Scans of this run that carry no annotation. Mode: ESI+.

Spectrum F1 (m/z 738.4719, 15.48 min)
738.473[31]
597.455[10]
287.204[100]
259.209[5]
97.101[3]
83.086[2]

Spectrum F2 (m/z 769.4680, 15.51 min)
769.469[15]
597.454[38]
305.212[4]
287.204[100]
259.209[7]
121.101[3]
97.101[4]
83.085[4]

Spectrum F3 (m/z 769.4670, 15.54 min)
769.466[11]
597.454[32]
287.204[100]
259.209[7]
121.101[3]
109.101[2]
97.101[4]
83.085[3]

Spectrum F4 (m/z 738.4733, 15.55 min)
738.473[36]
597.454[15]
305.214[3]
288.207[18]
287.204[100]
273.189[3]
259.209[6]
97.101[2]
83.085[2]

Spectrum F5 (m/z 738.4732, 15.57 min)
738.473[37]
597.454[16]
305.215[2]
288.207[18]
287.204[100]
273.189[4]
259.209[6]
97.101[3]
83.085[2]

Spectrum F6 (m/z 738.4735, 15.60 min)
738.472[31]
597.454[13]
305.215[2]
288.207[16]
287.204[100]
273.188[4]
259.173[6]
97.101[3]

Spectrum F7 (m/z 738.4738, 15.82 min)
738.471[37]
597.453[12]
332.259[2]
305.214[3]
287.204[100]
273.188[4]
259.208[6]
123.117[2]
121.101[3]
109.101[3]
97.101[4]
95.086[3]
83.085[3]

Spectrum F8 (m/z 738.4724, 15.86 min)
738.472[47]
597.453[13]
332.259[4]
311.258[5]
287.204[100]
285.188[8]
273.189[5]
259.173[7]
135.117[2]
121.101[2]
97.101[4]
83.085[4]

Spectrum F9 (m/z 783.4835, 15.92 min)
783.482[26]
611.470[61]
301.220[86]
287.204[100]
273.190[15]
259.210[6]
184.075[2]
135.117[4]
95.085[5]

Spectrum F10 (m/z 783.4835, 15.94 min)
783.483[24]
611.469[58]
301.220[78]
287.204[100]
273.188[12]
259.210[5]
135.116[4]
121.102[3]
109.101[4]
97.101[5]
83.086[5]

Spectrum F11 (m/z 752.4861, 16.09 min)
752.489[65]
611.471[18]
445.248[5]
365.280[4]
311.258[4]
301.220[84]
287.204[100]
273.189[13]
259.209[5]
135.117[3]
121.101[3]
109.101[4]
97.102[5]
95.086[6]
81.070[4]

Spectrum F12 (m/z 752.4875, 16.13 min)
752.488[63]
611.469[19]
301.220[88]
287.204[100]
273.189[13]
259.209[6]
135.117[2]
121.102[3]
109.101[3]
97.101[5]
83.085[4]

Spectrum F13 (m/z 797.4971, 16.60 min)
797.500[25]
625.485[51]
315.235[51]
301.219[26]
287.204[100]
197.081[16]
123.117[3]
97.101[5]
83.085[4]

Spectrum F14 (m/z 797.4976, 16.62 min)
797.497[24]
625.486[51]
315.235[62]
301.219[30]
287.204[100]
197.081[16]
135.116[3]
121.101[4]
97.101[6]

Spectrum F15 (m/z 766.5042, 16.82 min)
766.503[50]
625.485[13]
315.235[45]
301.220[22]
287.204[100]
259.208[5]
135.116[2]
121.101[3]
109.101[4]
97.101[5]
83.086[4]

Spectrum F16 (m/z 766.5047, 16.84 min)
766.504[59]
625.486[15]
315.235[50]
305.215[3]
301.220[27]
287.204[100]
259.209[5]
135.117[3]
109.101[3]
97.101[5]
83.085[4]

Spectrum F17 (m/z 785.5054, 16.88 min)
785.505[100]
782.482[9]
753.478[17]
613.493[73]
359.269[11]
322.238[9]
320.223[12]
303.244[16]
276.196[18]
220.170[67]
218.154[23]
184.073[18]
81.070[2]

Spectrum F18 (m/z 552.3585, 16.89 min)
367.238[3]
286.180[47]
186.128[100]
130.065[75]

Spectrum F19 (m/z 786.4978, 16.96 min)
786.497[44]
613.494[29]
322.239[12]
304.229[10]
276.196[14]
221.173[16]
220.170[100]
184.074[19]

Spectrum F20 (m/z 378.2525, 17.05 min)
307.743[61]
234.186[18]
220.169[100]
94.065[13]
83.085[5]

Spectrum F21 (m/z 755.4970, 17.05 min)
755.496[31]
614.477[9]
445.248[3]
378.264[3]
348.254[17]
322.238[14]
311.258[3]
304.228[9]
276.196[7]
220.170[100]

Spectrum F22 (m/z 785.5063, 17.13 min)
785.505[65]
783.525[16]
613.491[53]
359.271[5]
339.289[5]
322.238[12]
304.227[12]
289.216[12]
221.171[18]
220.169[100]
184.074[41]
86.060[6]

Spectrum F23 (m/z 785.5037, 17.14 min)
785.505[83]
783.525[16]
613.491[60]
445.246[8]
322.238[13]
304.228[11]
289.217[12]
221.172[16]
220.169[100]
184.073[41]
86.060[5]

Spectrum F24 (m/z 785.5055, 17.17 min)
785.507[96]
783.526[19]
613.490[78]
359.271[9]
322.237[9]
304.228[14]
289.217[19]
276.196[20]
220.170[100]
195.003[24]
184.074[59]
125.000[4]
95.085[7]

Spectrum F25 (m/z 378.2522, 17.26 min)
322.238[6]
307.743[75]
280.263[11]
220.170[100]
142.026[40]
94.065[9]
83.086[4]

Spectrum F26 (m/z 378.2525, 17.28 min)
307.742[67]
280.264[10]
234.186[18]
220.170[100]
142.026[35]
94.065[9]
81.070[4]

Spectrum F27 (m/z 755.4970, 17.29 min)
755.497[43]
614.478[11]
444.252[3]
364.285[9]
346.274[20]
322.238[13]
311.258[13]
304.227[13]
287.205[3]
276.196[7]
220.169[100]

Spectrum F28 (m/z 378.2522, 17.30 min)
307.742[41]
280.264[10]
234.185[15]
220.170[100]
142.026[24]
94.065[13]
85.064[4]
81.070[5]

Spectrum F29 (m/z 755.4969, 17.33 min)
755.497[40]
614.478[9]
444.251[3]
364.286[8]
346.274[18]
322.239[13]
311.259[10]
304.228[10]
287.205[3]
276.197[7]
220.170[100]

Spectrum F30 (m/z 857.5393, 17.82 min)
855.528[36]
672.423[50]
447.300[7]
348.254[5]
325.273[19]
311.259[99]
264.197[27]
186.128[100]
184.112[40]
130.065[33]
95.085[3]

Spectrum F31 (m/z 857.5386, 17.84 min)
855.525[36]
672.421[58]
500.409[4]
447.301[6]
348.252[4]
325.274[14]
311.257[93]
264.195[29]
186.127[100]
184.112[36]
130.065[35]
95.085[2]

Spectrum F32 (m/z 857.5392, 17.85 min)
855.527[32]
672.423[60]
500.410[4]
447.300[6]
348.254[5]
325.274[11]
311.258[88]
264.196[27]
186.128[100]
184.112[34]
130.065[31]

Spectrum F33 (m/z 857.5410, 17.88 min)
855.530[25]
672.424[60]
500.411[5]
465.312[2]
447.302[6]
348.255[4]
330.244[4]
325.275[11]
311.259[82]
282.206[10]
264.197[34]
186.128[100]
184.112[27]
155.010[4]
130.065[33]
108.081[2]

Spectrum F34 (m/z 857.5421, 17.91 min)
855.527[20]
672.424[53]
500.412[4]
447.301[4]
362.174[2]
348.254[4]
330.242[3]
325.275[5]
311.258[70]
282.207[10]
264.196[36]
246.186[5]
186.128[100]
184.112[23]
155.010[3]
130.065[30]

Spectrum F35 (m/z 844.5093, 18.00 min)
844.509[63]
313.273[100]
311.258[18]
186.128[12]
155.010[21]
130.065[6]
95.085[2]

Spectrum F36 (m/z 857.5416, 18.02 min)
672.421[45]
670.408[6]
500.412[4]
348.255[3]
325.274[5]
311.258[52]
264.196[32]
186.127[100]
184.112[16]
130.065[32]

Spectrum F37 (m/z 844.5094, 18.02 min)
844.507[65]
685.479[5]
660.421[10]
313.273[100]
311.258[20]
186.128[19]
155.010[20]
130.065[7]
95.085[3]

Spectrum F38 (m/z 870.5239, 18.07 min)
870.524[79]
339.289[100]
325.274[14]
311.257[27]
237.221[7]
186.127[9]
155.010[25]
135.116[4]
121.101[4]
95.085[5]

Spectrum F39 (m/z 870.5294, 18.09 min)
870.523[75]
686.437[9]
339.289[100]
325.273[15]
311.258[28]
237.221[8]
186.127[19]
155.010[20]
130.065[5]
95.085[4]

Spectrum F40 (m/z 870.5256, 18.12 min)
870.524[72]
686.438[14]
339.289[100]
325.274[21]
311.258[28]
264.197[8]
186.128[20]
155.010[25]
142.026[2]
130.065[9]
95.085[4]
81.070[4]

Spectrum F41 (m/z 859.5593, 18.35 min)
674.438[51]
672.423[9]
447.302[4]
348.253[4]
327.290[8]
313.274[64]
297.244[7]
282.207[9]
264.196[40]
186.128[100]
184.113[22]
155.011[8]
130.065[38]

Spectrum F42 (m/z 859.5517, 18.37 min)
674.439[48]
672.424[9]
348.253[3]
327.290[8]
313.274[56]
282.208[9]
264.196[33]
186.128[100]
184.112[22]
155.010[7]
130.065[34]
95.086[2]

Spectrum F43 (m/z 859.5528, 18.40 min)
674.438[50]
447.302[4]
313.274[53]
297.243[6]
282.207[8]
264.196[32]
186.128[100]
184.112[22]
155.011[7]
130.065[34]

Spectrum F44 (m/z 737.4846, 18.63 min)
737.485[100]
547.471[18]
501.271[18]
427.236[77]
347.269[27]
311.261[5]
220.169[6]
195.003[11]
125.000[6]
95.086[7]

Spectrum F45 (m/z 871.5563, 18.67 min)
869.545[11]
686.438[68]
514.427[5]
311.258[91]
296.223[8]
278.212[38]
186.128[100]
130.065[32]
108.080[2]

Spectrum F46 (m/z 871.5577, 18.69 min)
869.542[13]
686.438[71]
514.425[5]
376.187[3]
311.258[92]
278.211[41]
246.185[2]
186.128[100]
184.112[12]
130.065[35]
108.081[2]

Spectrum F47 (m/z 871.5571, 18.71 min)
869.543[19]
686.438[71]
514.425[5]
450.225[4]
339.289[3]
311.258[86]
296.222[11]
278.211[49]
246.186[3]
186.127[100]
184.112[18]
130.065[38]
108.081[2]

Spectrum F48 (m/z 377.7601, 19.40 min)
321.254[34]
307.251[100]
303.244[9]
280.264[10]
238.181[8]
233.202[30]
220.170[12]
97.102[2]
94.065[10]
83.086[4]
81.070[5]
69.070[2]

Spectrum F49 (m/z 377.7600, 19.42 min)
321.253[31]
307.251[100]
303.243[10]
280.263[10]
276.195[4]
238.180[8]
233.201[27]
220.169[12]
121.101[2]
95.085[4]
94.065[12]
83.085[3]
81.069[5]
69.069[2]

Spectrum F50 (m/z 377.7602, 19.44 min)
321.254[33]
307.250[100]
303.243[10]
280.263[11]
276.195[4]
238.180[8]
233.201[27]
220.170[12]
121.101[3]
109.101[2]
95.086[4]
94.065[11]
83.085[4]
81.070[4]
69.069[2]

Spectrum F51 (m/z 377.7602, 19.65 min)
321.253[34]
307.251[100]
303.243[8]
280.264[10]
238.181[8]
233.201[30]
220.169[12]
121.101[2]
94.065[12]
83.085[4]
81.069[5]
69.069[3]

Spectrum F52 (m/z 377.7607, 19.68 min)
321.254[31]
307.251[100]
303.243[8]
280.264[11]
238.181[8]
233.202[28]
220.170[13]
121.101[2]
94.065[12]
83.085[4]
81.069[3]

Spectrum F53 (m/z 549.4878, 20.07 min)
549.488[100]
121.101[9]
95.086[18]
81.070[14]
69.070[5]

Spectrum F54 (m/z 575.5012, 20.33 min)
575.502[100]
135.117[10]
121.102[12]
95.085[21]
81.070[16]
67.053[5]

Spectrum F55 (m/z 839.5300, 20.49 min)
839.529[6]
654.410[51]
311.258[5]
186.127[100]
130.065[33]

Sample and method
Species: Vibrio
MS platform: impact II
Medium: agar
Extract: Lyophilized
Strain: Of7-H2
Data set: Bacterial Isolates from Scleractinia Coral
